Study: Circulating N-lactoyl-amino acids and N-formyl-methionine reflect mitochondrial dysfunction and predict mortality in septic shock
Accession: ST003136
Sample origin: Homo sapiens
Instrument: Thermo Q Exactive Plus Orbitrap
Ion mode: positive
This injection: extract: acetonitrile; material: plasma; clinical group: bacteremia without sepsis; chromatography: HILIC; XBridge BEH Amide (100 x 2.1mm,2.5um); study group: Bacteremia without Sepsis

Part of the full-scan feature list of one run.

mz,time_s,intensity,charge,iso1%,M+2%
587.039,360,3.8e5,-,-,-
592.004,360,3.6e5,-,-,-
505.036,360,3.5e5,-,-,-
281.009,360,3.1e5,-,-,-
104.998,361,7.4e5,-,-,-
104.980,361,6.8e5,-,-,-
105.005,361,6.4e5,-,-,-
268.949,361,4.9e5,-,-,-
109.026,361,4.5e5,-,-,-
187.010,361,4.1e5,-,-,-
481.931,361,3.3e5,-,-,-
266.608,361,2.4e5,-,-,-
128.962,361,2.0e5,-,-,-
217.082,362,1.2e6,-,-,-
832.900,362,9.8e5,-,-,-
768.439,362,5.6e5,-,-,-
268.971,362,5.0e5,-,-,-
459.948,362,1.9e5,-,-,-
261.046,364,1.2e6,-,-,-
239.064,364,1.2e6,-,-,-
756.959,364,3.6e5,-,-,-
564.909,364,3.2e5,-,-,-
967.885,364,2.3e5,-,-,-
586.891,365,8.9e5,-,-,-
170.092,365,7.8e5,-,-,-
820.920,365,6.7e5,-,-,-
545.889,365,3.2e5,-,-,-
296.060,365,2.4e5,-,-,-
698.417,365,2.2e5,-,-,-
384.073,366,1.1e6,-,-,-
302.070,366,8.8e5,-,-,-
750.897,366,8.5e5,-,-,-
176.103,366,6.6e5,-,-,-
192.024,366,6.1e5,-,-,-
214.056,366,4.6e5,-,-,-
439.925,366,4.3e5,-,-,-
466.076,366,3.8e5,-,-,-
955.904,366,3.8e5,-,-,-
780.419,366,3.4e5,-,-,-
422.885,366,3.4e5,-,-,-
